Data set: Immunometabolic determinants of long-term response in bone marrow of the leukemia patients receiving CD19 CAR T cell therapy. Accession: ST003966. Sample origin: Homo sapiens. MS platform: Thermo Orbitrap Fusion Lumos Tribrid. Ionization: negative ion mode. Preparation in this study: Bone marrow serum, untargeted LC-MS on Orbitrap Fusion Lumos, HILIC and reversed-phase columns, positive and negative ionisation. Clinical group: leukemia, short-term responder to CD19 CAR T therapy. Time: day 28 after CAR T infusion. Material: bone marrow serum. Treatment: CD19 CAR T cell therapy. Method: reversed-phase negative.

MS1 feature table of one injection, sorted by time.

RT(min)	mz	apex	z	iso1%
13.63	101.941	8.4e5	1	9
13.64	121.905	4.8e5	-	-
13.64	213.919	2.7e5	-	-
13.64	130.936	2.6e5	-	-
13.64	494.790	1.9e5	-	-
13.64	120.908	1.8e5	-	-
13.64	174.926	1.8e5	-	-
13.65	163.897	1.0e6	-	-
13.65	231.885	2.3e5	-	-
13.65	241.914	2.1e5	-	-
13.66	165.895	3.4e5	-	-
13.69	144.992	6.0e5	-	-
13.70	290.854	7.7e5	1	15
13.70	246.864	3.2e5	-	-
13.71	212.911	5.7e5	-	-
13.71	407.782	5.6e5	-	-
13.71	294.831	3.2e5	1	29
13.71	116.922	2.0e5	-	-
13.71	174.864	1.8e5	-	-
13.74	118.924	1.9e5	-	-
13.75	116.923	3.0e5	-	-
13.78	404.057	6.1e5	1	19
13.78	275.824	2.3e5	-	-
13.78	408.051	2.3e5	-	-
13.79	209.834	1.2e6	-	-
13.79	160.842	1.2e6	-	-
13.79	125.873	1.1e6	-	-
13.79	157.863	1.1e6	-	-
13.79	162.839	1.0e6	-	-
13.79	153.869	1.0e6	-	-
13.79	257.819	8.3e5	-	-
13.79	193.816	8.1e5	-	-
13.79	251.822	7.7e5	-	-
13.79	155.866	6.5e5	-	-
13.79	127.870	6.3e5	-	-
13.79	159.860	5.7e5	-	-
13.79	161.850	5.2e5	-	-
13.79	179.841	4.6e5	-	-
13.79	163.847	4.4e5	-	-
13.79	219.845	3.8e5	-	-
13.79	164.836	3.8e5	-	-
13.79	177.845	3.6e5	-	-
13.79	174.887	3.0e5	-	-
13.79	181.838	2.9e5	-	-
13.79	188.908	2.7e5	-	-
13.79	203.844	2.6e5	-	-
13.79	214.833	2.5e5	-	-
13.79	280.825	2.4e5	-	-
13.79	273.827	2.3e5	-	-
13.79	368.750	2.0e5	-	-
13.79	342.825	1.9e5	-	-
13.79	236.835	1.8e5	-	-
13.79	164.927	1.8e5	-	-
13.80	297.733	1.2e6	1	14
13.80	241.794	1.1e6	-	-
13.80	295.737	1.0e6	1	11
13.80	255.822	7.5e5	-	-
13.80	243.790	6.7e5	-	-
13.80	277.770	6.0e5	-	-
13.80	279.767	5.4e5	-	-
13.80	306.750	3.9e5	1	22
13.80	221.842	3.0e5	-	-
13.80	253.819	2.5e5	-	-
13.80	259.816	2.5e5	-	-
13.80	281.764	1.9e5	-	-
13.80	341.719	1.1e6	1	24
13.80	323.753	4.0e5	1	33
13.80	406.676	2.3e5	1	38
13.80	222.830	2.3e5	-	-
13.81	224.827	2.1e5	-	-
13.82	136.892	1.2e6	-	-
13.82	257.857	5.5e5	-	-
13.82	423.678	4.7e5	1	33
13.82	135.895	4.4e5	-	-
13.82	246.886	4.1e5	-	-
13.82	173.871	4.1e5	-	-
13.82	257.847	3.6e5	-	-
13.82	133.924	2.9e5	-	-
13.82	385.707	2.7e5	1	29
13.82	283.781	1.8e5	-	-
13.83	214.859	1.2e6	-	-
13.83	199.851	1.2e6	-	-
13.83	387.701	1.1e6	1	36
13.83	416.705	8.4e5	1	39
13.83	338.761	8.1e5	1	36
13.83	218.852	7.6e5	-	-
13.83	299.776	6.0e5	1	28
13.83	487.627	5.7e5	1	50
13.83	314.784	4.6e5	-	-
13.83	234.820	4.2e5	-	-
13.83	324.787	3.7e5	1	31
13.83	161.914	3.6e5	-	-
13.83	438.687	3.5e5	-	-
13.83	333.781	3.1e5	1	25
13.83	285.781	2.6e5	-	-
13.83	200.851	2.3e5	-	-
13.83	357.782	2.2e5	1	38
13.83	455.689	2.1e5	-	-
13.83	355.763	2.0e5	-	-
13.83	318.817	2.0e5	-	-
13.83	296.792	1.9e5	-	-
13.83	439.687	1.9e5	-	-
13.83	142.929	1.8e5	-	-
13.83	254.852	1.8e5	-	-
13.84	361.776	5.8e5	1	25
13.84	101.934	5.1e5	-	-
13.84	201.859	3.2e5	-	-
13.84	116.938	2.7e5	-	-
13.84	312.836	2.5e5	-	-
13.84	450.709	2.4e5	1	26
13.84	384.766	2.3e5	1	28
13.84	396.717	2.1e5	-	-
13.84	198.862	1.9e5	-	-
13.85	224.861	1.2e6	-	-
13.85	329.839	5.0e5	1	16
13.85	259.856	4.5e5	-	-
13.85	145.924	4.3e5	-	-
13.85	311.834	4.3e5	-	-
13.85	212.911	4.3e5	-	-
13.85	433.707	2.8e5	1	33
13.85	113.926	2.4e5	-	-
13.85	184.916	2.2e5	-	-
13.86	378.779	6.0e5	1	14
13.86	116.925	3.6e5	-	-
13.86	225.861	2.1e5	-	-
13.87	446.766	2.4e5	-	-
13.91	156.997	4.4e5	-	-
13.91	130.937	1.9e5	-	-
13.94	114.952	4.1e5	-	-
13.96	213.919	2.2e5	-	-
13.97	307.856	1.0e6	1	6
13.97	356.831	3.2e5	-	-
13.97	498.784	2.7e5	-	-
13.97	137.899	1.9e5	-	-
13.98	350.858	2.3e5	-	-
13.98	375.843	2.0e5	-	-
13.98	257.914	1.9e5	-	-
13.98	389.864	1.9e5	-	-
13.98	469.782	1.8e5	-	-
14.01	420.842	4.9e5	1	12
14.01	365.884	2.8e5	-	-
14.05	135.902	5.6e5	-	-
14.05	227.894	5.1e5	-	-
14.05	285.909	4.5e5	-	-
14.05	197.903	2.5e5	-	-
14.05	163.941	2.3e5	-	-
14.05	461.795	1.9e5	1	21
14.05	152.979	1.9e5	-	-
14.06	239.903	1.3e6	-	-
14.06	215.868	1.2e6	-	-
14.06	217.866	7.6e5	-	-
14.06	125.873	5.3e5	-	-
14.06	414.086	4.5e5	1	18
14.06	127.870	2.9e5	-	-
14.06	424.115	2.4e5	1	20
14.06	159.860	1.9e5	-	-
14.06	136.910	1.9e5	-	-
14.14	315.864	8.7e5	-	-
14.14	229.874	3.7e5	-	-
14.18	206.973	1.1e6	-	-
14.23	344.867	3.4e5	-	-
14.25	158.979	3.3e5	-	-
14.26	178.978	7.0e5	-	-
14.33	383.852	2.9e5	-	-
14.34	115.921	6.6e5	-	-
14.42	230.956	2.0e5	-	-
14.43	115.921	5.4e5	-	-
14.43	144.942	3.8e5	-	-
14.52	121.044	2.9e5	-	-
14.62	195.811	3.3e5	-	-
14.73	328.895	2.3e5	-	-
14.74	352.875	2.0e5	1	21
14.84	171.941	2.5e5	1	10
14.85	188.908	4.6e5	-	-
14.86	196.941	9.4e5	-	-
14.86	197.940	8.9e5	-	-
14.86	114.952	8.8e5	-	-
14.86	248.919	6.6e5	-	-
14.86	199.936	5.8e5	-	-
14.86	278.874	3.5e5	1	19
14.86	154.947	3.5e5	-	-
14.86	162.839	3.2e5	-	-
14.86	219.846	2.9e5	-	-
14.86	116.947	2.8e5	-	-
14.86	255.822	2.4e5	-	-
14.86	334.912	2.2e5	-	-
14.86	266.924	1.8e5	-	-
14.87	256.955	3.3e5	-	-
14.87	221.843	2.1e5	-	-
14.89	200.933	6.6e5	-	-
14.89	142.947	4.9e5	-	-
14.89	202.913	4.2e5	-	-
14.89	160.842	3.4e5	-	-
14.91	151.071	8.0e5	-	-
14.91	121.044	4.1e5	-	-
14.91	152.117	3.0e5	-	-
14.91	129.056	2.2e5	-	-
14.94	112.986	5.5e5	-	-
